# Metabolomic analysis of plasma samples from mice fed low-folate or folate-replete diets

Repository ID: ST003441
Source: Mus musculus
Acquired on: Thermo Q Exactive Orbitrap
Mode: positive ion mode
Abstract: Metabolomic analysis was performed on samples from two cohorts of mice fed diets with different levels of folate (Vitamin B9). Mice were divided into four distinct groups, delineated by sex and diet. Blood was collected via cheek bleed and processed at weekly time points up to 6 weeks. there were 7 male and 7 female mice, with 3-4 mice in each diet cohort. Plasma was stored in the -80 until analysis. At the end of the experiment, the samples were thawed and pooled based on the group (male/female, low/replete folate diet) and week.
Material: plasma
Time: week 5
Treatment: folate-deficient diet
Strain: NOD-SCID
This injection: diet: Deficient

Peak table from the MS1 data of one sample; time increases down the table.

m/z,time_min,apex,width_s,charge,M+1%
165.114,9.34,3.0e5,88,-,-
110.027,9.36,7.1e5,14,-,-
743.690,9.36,7.1e5,15,-,-
420.319,9.36,3.0e5,88,-,-
147.029,9.38,1.0e6,12,-,-
173.092,9.38,8.4e5,12,-,-
716.331,9.38,7.9e5,8,-,-
147.125,9.38,7.1e5,9,-,-
716.239,9.38,6.6e5,14,-,-
85.028,9.38,4.1e5,20,-,-
130.057,9.40,7.4e5,16,-,-
293.145,9.40,6.7e5,9,-,-
147.084,9.40,6.5e5,16,-,-
148.082,9.40,5.3e5,15,-,-
750.682,9.40,4.9e5,17,-,-
750.202,9.40,4.8e5,12,3,102
708.420,9.40,3.7e5,16,-,-
544.103,9.40,3.3e5,6,-,-
126.103,9.42,9.4e5,42,-,-
358.164,9.42,8.1e5,14,-,-
130.012,9.42,7.4e5,16,-,-
522.121,9.42,5.4e5,7,-,-
147.031,9.42,5.2e5,13,-,-
74.068,9.42,3.1e5,73,-,-
152.047,9.42,3.0e5,87,-,-
329.005,9.42,2.4e5,70,-,-
822.909,9.43,4.3e5,12,-,-
127.021,9.43,2.8e5,8,-,-
781.863,9.45,6.4e5,15,-,-
108.011,9.45,5.9e5,12,-,-
155.107,9.45,3.1e5,78,-,-
251.037,9.47,9.4e5,12,-,-
167.049,9.47,6.3e5,13,-,-
708.181,9.47,5.8e5,10,-,-
338.156,9.47,4.9e5,9,-,-
716.468,9.47,3.9e5,10,-,-
273.018,9.47,3.4e5,13,-,-
170.093,9.47,2.2e5,28,-,-
773.076,9.49,1.1e6,10,1,19
87.055,9.49,8.5e5,10,-,-
744.678,9.49,5.2e5,12,-,-
116.034,9.49,4.5e5,9,-,-
501.066,9.49,4.4e5,7,-,-
212.105,9.49,4.0e5,10,-,-
360.150,9.49,4.0e5,13,-,-
135.106,9.49,2.6e5,9,-,-
800.616,9.49,2.3e5,15,-,-
523.048,9.51,1.0e6,12,-,-
781.661,9.51,5.8e5,6,-,-
676.218,9.51,4.6e5,19,-,-
744.728,9.51,4.4e5,11,-,-
87.399,9.51,4.1e5,21,-,-
376.051,9.51,3.1e5,7,-,-
626.080,9.51,2.8e5,6,-,-
365.105,9.53,1.2e6,21,-,-
398.033,9.53,8.1e5,15,-,-
219.134,9.53,4.3e5,15,-,-
708.229,9.53,3.6e5,8,-,-
758.718,9.53,3.1e5,9,-,-
168.069,9.53,3.0e5,25,-,-
105.954,9.53,2.3e5,25,-,-
148.004,9.55,1.1e6,17,-,-
750.250,9.55,4.3e5,19,-,-
420.015,9.55,3.2e5,16,-,-
101.060,9.57,1.1e6,265,-,-
295.096,9.57,7.8e5,11,-,-
268.103,9.57,5.2e5,11,-,-
90.063,9.57,3.3e5,76,-,-
968.807,9.57,3.2e5,9,-,-
290.085,9.57,2.3e5,8,-,-
234.145,9.57,2.2e5,12,-,-
169.986,9.59,8.7e5,24,-,-
104.071,9.59,7.2e5,21,-,-
103.955,9.59,3.9e5,98,-,-
676.172,9.59,3.4e5,8,-,-
158.154,9.59,3.3e5,66,-,-
716.377,9.59,3.1e5,8,-,-
259.025,9.59,2.6e5,13,-,-
484.107,9.59,2.6e5,8,-,-
683.179,9.59,2.5e5,14,-,-
288.119,9.59,2.3e5,5,-,-
790.619,9.59,2.2e5,15,-,-
162.076,9.59,1.8e5,13,-,-
242.125,9.61,3.5e5,20,-,-
307.026,9.61,2.8e5,15,-,-
135.107,9.61,2.7e5,15,-,-
853.554,9.61,2.5e5,12,-,-
653.690,9.61,2.3e5,8,-,-
172.116,9.61,1.8e5,13,-,-
714.648,9.61,1.7e5,8,-,-
226.116,9.63,4.5e5,12,-,-
787.661,9.63,3.9e5,23,-,-
803.409,9.63,2.9e5,9,-,-
279.159,9.63,2.7e5,75,-,-
87.044,9.63,2.3e5,8,-,-
714.422,9.63,1.5e5,7,-,-
787.764,9.65,3.4e5,9,-,-
178.059,9.65,1.8e5,9,-,-
212.053,9.67,2.4e5,9,-,-
261.156,9.67,2.1e5,11,-,-
213.123,9.67,1.7e5,8,-,-
190.071,9.69,4.1e5,13,-,-
787.714,9.69,3.1e5,14,-,-
152.032,9.69,2.1e5,12,-,-
191.040,9.69,1.8e5,8,-,-
150.027,9.69,1.5e5,18,-,-
405.199,9.71,1.9e5,8,-,-
599.949,9.73,9.2e5,22,-,-
203.053,9.73,8.6e5,14,-,-
241.080,9.73,7.1e5,9,-,-
899.920,9.73,5.8e5,14,2,71
826.216,9.73,3.4e5,14,-,-
968.695,9.73,3.3e5,23,-,-
168.044,9.73,2.3e5,8,-,-
445.165,9.73,1.7e5,6,-,-
399.144,9.75,1.2e6,12,1,19
716.331,9.75,5.2e5,4,-,-
607.276,9.75,4.9e5,13,-,-
202.071,9.75,4.2e5,11,-,-
121.966,9.75,3.9e5,95,-,-
714.326,9.75,2.9e5,12,-,-
744.918,9.75,2.7e5,9,-,-
215.094,9.75,2.5e5,28,-,-
157.084,9.75,2.3e5,15,-,-
168.138,9.75,2.1e5,11,-,-
780.550,9.77,5.8e5,78,-,-
787.862,9.77,5.1e5,21,-,-
212.082,9.77,2.2e5,8,-,-
170.129,9.77,1.7e5,8,-,-
898.917,9.79,1.1e6,16,2,101
599.615,9.79,9.7e5,15,-,-
150.014,9.79,5.3e5,11,-,-
214.099,9.79,4.9e5,95,-,-
750.392,9.79,4.7e5,26,-,-
310.057,9.79,4.0e5,9,-,-
833.585,9.79,2.3e5,14,-,-
607.610,9.79,2.2e5,8,-,-
212.014,9.79,2.0e5,20,-,-
456.249,9.79,1.7e5,7,-,-
329.149,9.81,7.9e5,11,-,-
600.283,9.81,5.4e5,21,-,-
212.087,9.81,5.3e5,14,-,-
212.085,9.81,5.1e5,82,-,-
606.942,9.81,3.8e5,12,-,-
79.043,9.81,3.2e5,9,-,-
744.441,9.81,3.1e5,9,-,-
92.046,9.81,2.8e5,7,-,-
270.064,9.81,2.4e5,5,-,-
212.177,9.81,2.2e5,56,-,-
216.063,9.82,7.6e5,11,-,-
822.960,9.82,5.1e5,8,-,-
238.045,9.82,4.9e5,9,-,-
743.641,9.82,4.0e5,8,-,-
213.094,9.82,3.5e5,89,-,-
135.096,9.82,2.5e5,7,-,-
853.308,9.82,2.5e5,15,-,-
175.108,9.82,2.4e5,8,-,-
829.012,9.82,2.0e5,14,-,-
750.202,9.84,5.0e5,11,-,-
968.584,9.84,3.5e5,12,-,-
853.619,9.84,3.1e5,16,-,-
797.268,9.84,2.0e5,8,-,-
750.441,9.86,5.7e5,19,-,-
135.106,9.86,2.4e5,16,-,-
164.091,9.86,2.3e5,29,-,-
811.667,9.86,1.9e5,25,-,-
750.345,9.88,6.4e5,15,-,-
409.172,9.88,5.4e5,16,-,-
708.326,9.88,4.1e5,13,-,-
166.098,9.88,3.9e5,99,-,-
787.813,9.90,7.9e5,7,-,-
744.490,9.90,5.0e5,12,-,-
822.803,9.90,3.8e5,8,-,-
327.008,9.90,2.4e5,22,-,-
749.588,9.90,2.3e5,11,-,-
125.000,9.90,1.9e5,20,-,-
387.190,9.92,1.0e6,13,-,-
130.098,9.92,1.0e6,13,-,-
89.055,9.92,8.7e5,9,-,-
149.058,9.92,7.6e5,11,-,-
107.065,9.92,6.0e5,11,-,-
788.011,9.92,3.7e5,9,-,-
153.071,9.92,3.0e5,8,-,-
131.047,9.92,2.8e5,9,-,-
365.207,9.92,2.4e5,60,-,-
262.051,9.92,2.2e5,24,-,-
220.067,9.94,1.2e6,13,-,-
133.097,9.94,1.2e6,13,-,-
200.103,9.94,9.7e5,12,-,-
791.271,9.94,6.0e5,13,1,70
676.082,9.94,5.1e5,14,-,-
744.632,9.94,4.4e5,16,-,-
142.050,9.94,4.3e5,13,-,-
782.780,9.94,4.3e5,12,-,-
87.399,9.94,4.1e5,34,-,-
744.773,9.94,4.0e5,9,-,-
433.331,9.94,3.3e5,78,-,-
254.080,9.94,2.1e5,9,-,-
627.534,9.94,1.7e5,29,-,-
160.074,9.96,1.1e6,12,-,-
351.198,9.96,8.5e5,11,-,-
744.679,9.96,5.3e5,12,-,-
710.740,9.96,5.2e5,7,-,-
759.302,9.96,5.2e5,15,-,-
158.093,9.96,4.9e5,14,-,-
744.537,9.96,4.3e5,19,-,-
373.168,9.96,3.8e5,5,-,-
199.082,9.96,3.7e5,11,-,-
395.162,9.96,3.0e5,8,-,-
153.064,9.96,2.9e5,12,-,-
800.615,9.96,2.7e5,11,-,-
708.135,9.96,2.5e5,11,-,-
84.509,9.96,2.3e5,69,-,-
332.193,9.96,2.3e5,11,-,-
159.082,9.98,8.7e5,11,-,-
968.472,9.98,5.4e5,11,-,-
159.130,9.98,4.9e5,13,-,-
176.165,9.98,3.7e5,14,-,-
181.058,9.98,3.7e5,14,-,-
246.145,10.00,6.7e5,12,-,-
822.963,10.00,4.0e5,15,-,-
781.813,10.00,3.9e5,18,-,-
822.855,10.00,2.2e5,11,-,-
86.060,10.02,3.4e5,46,-,-
205.082,10.02,2.5e5,6,-,-
115.095,10.02,2.2e5,15,-,-
357.122,10.04,3.6e5,12,-,-
781.914,10.04,3.2e5,7,-,-
904.589,10.04,2.4e5,16,-,-
285.119,10.06,8.1e5,12,-,-
194.085,10.06,3.5e5,88,-,-
87.511,10.06,1.8e5,32,-,-
184.058,10.08,5.2e5,9,-,-
708.372,10.08,4.6e5,5,-,-
98.060,10.08,4.0e5,11,-,-
88.039,10.08,3.2e5,15,-,-
212.105,10.08,3.0e5,9,-,-
105.954,10.08,2.0e5,32,-,-
178.009,10.10,2.1e5,6,-,-
134.045,10.12,9.4e5,9,-,-
92.046,10.12,7.1e5,9,-,-
183.019,10.12,5.0e5,8,-,-
121.045,10.12,3.6e5,8,-,-
708.323,10.12,3.4e5,6,-,-
186.124,10.12,1.6e5,18,-,-
803.291,10.14,5.5e5,11,-,-
787.664,10.14,3.3e5,9,-,-
790.620,10.14,2.9e5,20,-,-
235.913,10.16,8.2e5,75,-,-
710.785,10.16,5.0e5,16,-,-
365.105,10.16,4.2e5,17,-,-
212.087,10.16,3.7e5,13,-,-
212.105,10.16,3.6e5,13,-,-
311.095,10.16,2.6e5,37,-,-
330.073,10.16,2.0e5,14,-,-
193.134,10.16,1.7e5,9,-,-
243.109,10.18,9.5e5,13,-,-
308.091,10.18,6.8e5,73,-,-
173.021,10.18,5.5e5,11,-,-
98.984,10.18,3.9e5,12,-,-
803.410,10.18,2.6e5,8,-,-
216.985,10.18,2.0e5,7,-,-
135.097,10.18,1.9e5,9,-,-
195.003,10.20,4.8e5,11,-,-
239.139,10.20,4.7e5,91,-,-
276.196,10.20,3.2e5,85,-,-
716.421,10.20,3.0e5,9,-,-
683.674,10.20,2.7e5,18,-,-
215.094,10.20,2.4e5,32,-,-
716.330,10.20,2.0e5,13,-,-
803.349,10.22,3.8e5,8,-,-
270.101,10.22,3.0e5,9,-,-
205.118,10.22,1.8e5,6,-,-
150.027,10.22,1.6e5,9,-,-
137.106,10.24,2.5e5,38,-,-
170.093,10.24,1.8e5,9,-,-
233.915,10.26,1.0e6,76,-,-
683.374,10.26,3.6e5,11,-,-
123.040,10.26,3.5e5,80,-,-
744.489,10.26,2.5e5,7,-,-
237.911,10.26,2.4e5,33,-,-
290.269,10.26,1.6e5,11,-,-
228.196,10.28,4.0e5,83,-,-
168.069,10.28,3.0e5,34,-,-
750.155,10.28,2.9e5,13,-,-
974.470,10.28,2.3e5,7,-,-
750.345,10.29,4.8e5,9,-,-
853.558,10.29,4.2e5,11,-,-
744.585,10.29,4.2e5,11,-,-
166.071,10.29,3.3e5,14,-,-
320.083,10.29,3.1e5,9,-,-
182.085,10.29,2.8e5,9,-,-
135.107,10.29,2.8e5,25,-,-
105.104,10.29,2.5e5,11,-,-
123.964,10.29,2.2e5,31,-,-
833.584,10.29,2.1e5,21,-,-
277.116,10.29,1.9e5,7,-,-
136.022,10.29,1.9e5,37,-,-
90.091,10.31,8.1e5,31,-,-
853.494,10.31,4.4e5,19,-,-
263.160,10.31,3.8e5,22,-,-
383.217,10.31,3.7e5,95,-,-
84.285,10.31,3.5e5,158,-,-
853.746,10.31,3.2e5,9,-,-
168.138,10.31,2.0e5,32,-,-
212.082,10.31,1.6e5,22,-,-
314.075,10.33,6.9e5,11,-,-
758.718,10.33,4.8e5,11,-,-
683.273,10.33,3.4e5,19,-,-
233.150,10.33,2.7e5,8,-,-
750.295,10.33,2.4e5,11,-,-
202.180,10.33,2.3e5,38,-,-
814.685,10.33,2.2e5,13,-,-
74.060,10.33,1.6e5,19,-,-
216.014,10.33,1.6e5,6,-,-
146.027,10.35,9.1e5,13,-,-
196.040,10.35,4.3e5,13,-,-
104.103,10.35,3.8e5,12,-,-
188.055,10.35,3.3e5,9,-,-
854.342,10.35,2.4e5,15,-,-
811.666,10.35,2.1e5,35,-,-
854.466,10.35,2.0e5,19,-,-
142.050,10.35,2.0e5,6,-,-
759.193,10.37,4.8e5,40,-,-
854.217,10.37,4.2e5,28,-,-
227.064,10.37,3.0e5,11,-,-
853.621,10.37,2.7e5,19,3,182
104.135,10.37,2.5e5,9,-,-
527.159,10.37,2.3e5,14,-,-
118.094,10.37,1.9e5,31,-,-
157.097,10.37,1.8e5,7,-,-
875.104,10.37,1.8e5,9,-,-
327.127,10.39,5.7e5,11,-,-
781.712,10.39,3.6e5,14,-,-
135.107,10.39,2.7e5,27,-,-
828.548,10.39,2.3e5,8,-,-
288.119,10.39,1.8e5,5,-,-
400.244,10.39,1.7e5,21,-,-
245.113,10.41,7.2e5,14,-,-
803.526,10.41,2.2e5,7,-,-
332.156,10.43,5.2e5,11,-,-
176.067,10.45,5.0e5,11,-,-
975.817,10.45,3.2e5,20,-,-
248.170,10.45,1.6e5,7,-,-
854.091,10.47,4.8e5,33,-,-
853.839,10.47,3.6e5,17,-,-
759.532,10.47,2.4e5,11,-,-
750.200,10.47,2.3e5,11,-,-
445.164,10.47,1.4e5,11,-,-
744.584,10.51,3.5e5,6,-,-
212.087,10.51,3.4e5,13,-,-
128.954,10.51,3.0e5,28,-,-
157.084,10.51,2.5e5,33,-,-
262.151,10.51,2.4e5,8,-,-
236.073,10.51,2.2e5,28,-,-
803.288,10.53,3.8e5,11,-,-
758.970,10.53,3.1e5,11,-,-
904.589,10.53,2.1e5,18,-,-
779.019,10.57,3.7e5,12,-,-
683.575,10.57,2.3e5,14,-,-
309.165,10.59,9.2e5,13,-,-
232.140,10.59,5.9e5,14,-,-
255.065,10.59,1.8e5,6,-,-
781.553,10.61,3.9e5,17,-,-
803.348,10.61,3.9e5,11,-,-
267.020,10.61,3.6e5,13,-,-
291.155,10.61,3.3e5,9,-,-
284.121,10.63,6.2e5,9,-,-
759.636,10.63,4.1e5,8,-,-
257.074,10.63,3.0e5,6,-,-
263.013,10.65,1.1e6,13,-,-
295.150,10.65,7.3e5,11,-,-
249.045,10.65,3.0e5,7,-,-
758.124,10.67,3.6e5,8,-,-
142.026,10.67,2.1e5,7,-,-
190.993,10.69,6.2e5,8,-,-
798.784,10.71,6.1e5,9,-,-
298.137,10.73,4.6e5,7,-,-
759.081,10.73,4.2e5,22,-,-
243.027,10.73,2.9e5,13,-,-
755.636,10.75,4.7e5,9,-,-
219.134,10.75,4.4e5,5,-,-
720.647,10.77,4.6e5,11,-,-
776.511,10.79,4.4e5,11,-,-
221.077,10.79,3.5e5,7,-,-
735.723,10.81,7.3e5,8,-,-
814.626,10.81,4.0e5,7,-,-
776.678,10.85,1.2e6,9,-,-
758.601,10.85,6.4e5,14,-,-
733.803,10.85,6.3e5,13,-,-
755.551,10.87,4.8e5,8,-,-
814.684,10.88,8.6e5,8,-,-
716.988,10.88,7.4e5,7,-,-
822.130,10.88,4.5e5,8,-,-
176.962,10.90,7.1e5,21,-,-
336.894,10.90,5.8e5,11,-,-
776.567,10.90,5.8e5,9,-,-
755.768,10.90,5.7e5,7,-,-
358.876,10.90,4.5e5,9,-,-
256.928,10.90,3.9e5,11,-,-
